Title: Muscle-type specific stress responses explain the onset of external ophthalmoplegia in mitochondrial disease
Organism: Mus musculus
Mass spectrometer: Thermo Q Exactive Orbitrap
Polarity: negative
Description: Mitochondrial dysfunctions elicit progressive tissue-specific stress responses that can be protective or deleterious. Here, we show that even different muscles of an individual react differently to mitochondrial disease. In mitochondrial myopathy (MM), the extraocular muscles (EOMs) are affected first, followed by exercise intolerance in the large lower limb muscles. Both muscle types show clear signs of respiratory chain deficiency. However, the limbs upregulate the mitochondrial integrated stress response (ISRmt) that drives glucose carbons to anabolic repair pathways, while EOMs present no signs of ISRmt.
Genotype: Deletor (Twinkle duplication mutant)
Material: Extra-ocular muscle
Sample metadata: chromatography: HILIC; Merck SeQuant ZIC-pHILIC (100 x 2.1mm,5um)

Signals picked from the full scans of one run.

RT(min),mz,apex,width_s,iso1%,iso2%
5.71,89.021,1.2e6,15,-,-
5.73,59.997,2.1e5,19,-,-
5.75,89.007,2.3e5,7,-,-
5.80,239.044,3.9e5,41,-,-
5.82,89.022,3.7e6,15,-,-
5.84,89.002,3.9e6,5,-,-
5.84,160.062,3.7e5,31,-,-
5.86,60.980,5.1e6,16,-,-
5.86,84.009,5.2e5,14,-,-
5.88,60.991,2.3e6,11,-,-
5.90,61.006,4.7e6,11,-,-
5.90,129.019,2.0e6,73,-,-
5.90,269.248,2.8e5,12,-,-
5.92,178.018,7.8e5,32,-,-
5.94,89.020,2.1e6,15,-,-
5.94,179.056,5.1e5,12,-,-
5.94,62.013,2.6e5,8,-,-
5.96,187.047,7.7e5,5,-,-
5.96,143.071,2.3e5,12,-,-
5.98,89.002,5.1e6,11,-,-
6.00,192.023,2.9e5,28,-,-
6.02,60.988,1.2e6,18,-,-
6.04,61.006,4.6e6,18,-,-
6.06,89.013,3.6e5,48,-,-
6.08,112.052,2.3e6,20,-,-
6.08,89.032,1.4e6,23,-,-
6.08,60.988,1.2e6,8,-,-
6.08,84.009,5.1e5,6,-,-
6.08,60.942,3.8e5,35,-,-
6.08,61.044,3.8e5,9,-,-
6.10,88.913,2.9e5,12,-,-
6.12,60.981,1.8e6,7,-,-
6.16,61.006,2.1e6,7,-,-
6.18,186.046,2.0e6,31,-,-
6.18,87.009,1.8e6,36,-,-
6.18,89.031,1.5e6,13,-,-
6.18,101.025,5.5e5,44,-,-
6.18,221.012,4.0e5,16,-,-
6.22,179.056,1.2e6,21,-,-
6.22,289.140,4.3e5,27,-,-
6.22,253.129,2.6e5,22,-,-
6.24,75.009,2.7e5,22,-,-
6.25,135.066,3.7e6,6,-,-
6.27,89.033,1.3e6,11,-,-
6.29,62.997,5.0e6,12,-,-
6.29,89.029,1.4e6,8,-,-
6.29,89.034,9.7e5,13,-,-
6.29,236.005,5.5e5,14,-,-
6.31,89.028,4.4e6,6,-,-
6.31,89.047,3.8e6,5,-,-
6.31,103.040,1.0e6,28,-,-
6.31,63.992,3.5e5,9,-,-
6.33,60.980,5.0e6,15,-,-
6.35,73.030,2.4e5,9,-,-
6.37,91.040,3.7e6,6,-,-
6.37,306.058,3.3e6,18,-,-
6.37,117.056,4.1e5,13,-,-
6.37,153.555,3.7e5,12,-,-
6.37,178.041,2.4e5,14,-,-
6.39,145.051,3.2e5,18,-,-
6.41,60.021,2.5e5,18,-,-
6.41,213.078,2.1e5,12,-,-
6.43,129.019,2.9e6,11,-,-
6.43,59.014,2.5e6,15,-,-
6.43,339.051,1.0e6,12,-,-
6.43,436.092,2.5e5,15,-,-
6.43,72.009,1.7e5,7,-,-
6.45,62.997,5.0e6,9,-,-
6.45,94.981,1.1e6,18,-,-
6.47,129.031,1.2e6,14,-,-
6.47,225.098,7.4e5,15,-,-
6.47,252.066,5.7e5,5,-,-
6.47,307.061,3.4e5,20,-,-
6.47,199.170,2.2e5,12,-,-
6.47,61.031,1.9e5,16,-,-
6.49,161.057,9.7e5,12,-,-
6.51,435.089,1.1e6,28,-,-
6.51,86.025,3.7e5,21,-,-
6.51,413.087,3.4e5,12,-,-
6.51,193.024,2.5e5,12,-,-
6.53,243.062,5.3e6,19,9,-
6.53,129.019,4.0e6,10,-,-
6.53,126.905,1.2e6,12,-,-
6.53,405.127,7.4e5,8,-,-
6.53,487.131,7.0e5,15,-,-
6.53,198.062,3.9e5,14,-,-
6.53,59.997,2.5e5,14,-,-
6.55,87.045,3.5e6,19,-,-
6.55,135.072,6.5e5,9,-,-
6.55,408.141,6.4e5,12,-,-
6.55,135.025,3.6e5,15,-,-
6.55,135.109,3.5e5,12,-,-
6.55,271.140,3.3e5,12,-,-
6.55,269.248,3.2e5,21,-,-
6.55,279.126,2.5e5,12,-,-
6.55,146.046,1.7e5,14,-,-
6.57,169.018,2.8e6,13,-,-
6.57,196.083,1.2e6,18,-,-
6.57,179.056,1.2e6,16,-,-
6.57,279.039,3.4e5,12,-,-
6.59,71.014,1.7e6,18,-,-
6.59,119.035,8.0e5,21,-,-
6.59,72.993,6.3e5,20,-,-
6.59,58.006,4.6e5,13,-,-
6.59,112.024,3.5e5,21,-,-
6.59,243.124,2.5e5,9,-,-
6.59,69.035,2.0e5,11,-,-
6.59,89.033,1.6e5,8,-,-
6.60,59.014,5.3e6,18,-,-
6.60,85.030,1.3e6,29,-,-
6.60,135.061,6.3e5,12,-,-
6.60,99.009,3.1e5,25,-,-
6.60,235.039,2.4e5,9,-,-
6.60,57.034,1.7e5,11,-,-
6.62,372.105,3.1e5,15,-,-
6.62,195.087,2.3e5,11,-,-
6.62,201.113,2.2e5,6,-,-
6.64,152.002,2.5e6,14,-,-
6.64,396.072,3.7e5,8,-,-
6.64,171.043,2.9e5,13,-,-
6.66,116.036,2.0e5,12,-,-
6.68,122.976,2.6e5,50,-,-
6.68,102.056,2.2e5,13,-,-
6.70,135.031,5.0e6,5,-,-
6.70,130.023,3.1e5,37,-,-
6.70,169.098,1.6e5,12,-,-
6.74,62.013,2.1e5,11,-,-
6.74,159.077,2.0e5,15,-,-
6.76,61.005,1.6e6,13,-,-
6.78,61.006,5.5e6,7,-,-
6.78,59.014,3.3e6,8,-,-
6.78,360.072,1.3e6,12,-,-
6.78,171.103,2.1e5,15,-,-
6.80,60.988,1.6e6,6,-,-
6.80,269.249,3.1e5,14,-,-
6.82,143.071,1.7e5,22,-,-
6.84,147.066,6.5e5,16,-,-
6.84,379.101,3.0e5,15,-,-
6.84,75.009,2.0e5,23,-,-
6.84,335.079,1.7e5,16,-,-
6.90,91.040,5.4e6,22,-,-
6.90,60.980,2.2e6,6,-,-
6.90,59.014,2.2e6,38,-,-
6.90,86.025,2.5e5,55,-,-
6.94,136.028,5.6e5,17,-,-
6.95,61.005,4.7e6,6,-,-
6.97,372.105,3.3e5,17,-,-
6.97,134.989,2.3e5,16,-,-
6.99,135.026,1.6e5,13,-,-
7.03,157.013,2.5e5,20,-,-
7.05,61.006,3.7e6,8,-,-
7.05,264.074,4.3e5,14,-,-
7.07,155.010,5.1e5,19,-,-
7.07,195.044,2.5e5,15,-,-
7.07,193.024,2.2e5,13,-,-
7.07,127.997,2.0e5,9,-,-
7.07,128.074,1.4e5,9,-,-
7.09,59.025,3.4e6,8,-,-
7.09,59.997,2.7e5,62,-,-
7.09,116.072,2.1e5,11,-,-
7.11,217.083,5.1e5,13,-,-
7.13,103.015,2.9e6,22,-,-
7.13,192.023,7.9e5,79,-,-
7.13,60.022,2.3e5,19,-,-
7.13,241.217,1.4e5,11,-,-
7.15,129.019,4.6e6,40,-,-
7.15,193.072,1.4e6,18,-,-
7.17,61.006,5.5e6,8,-,-
7.19,189.088,7.4e5,16,-,-
7.19,435.089,3.3e5,14,-,-
7.21,59.025,3.0e6,12,-,-
7.21,178.543,1.8e5,11,-,-
7.25,100.053,4.3e5,19,-,-
7.25,59.997,2.2e5,23,-,-
7.27,359.085,2.5e5,15,-,-
7.29,226.083,2.4e5,13,-,-
7.31,201.113,7.7e5,26,-,-
7.31,62.013,3.6e5,19,-,-
7.31,549.115,3.3e5,14,-,-
7.32,357.089,4.8e6,21,-,-
7.32,60.988,1.5e6,13,-,-
7.32,235.082,1.0e6,16,-,-
7.32,144.030,2.7e5,19,-,-
7.38,178.041,2.0e6,18,-,-
7.38,358.093,6.6e5,21,-,-
7.40,383.047,8.4e5,22,-,-
7.42,126.020,1.8e5,13,-,-
7.44,78.959,1.4e5,14,-,-
7.46,317.019,2.0e6,9,16,-
7.46,483.088,5.0e5,14,-,-
7.46,143.046,4.4e5,12,-,-
7.48,169.098,2.5e5,40,-,-
7.48,213.078,2.3e5,16,-,-
7.50,119.035,6.7e5,15,-,-
7.50,100.041,2.6e5,8,-,-
7.50,171.139,1.8e5,23,-,-
7.52,102.056,3.0e5,36,-,-
7.54,146.046,1.1e6,17,-,-
7.56,129.019,4.1e6,6,-,-
7.60,61.006,5.6e6,7,-,-
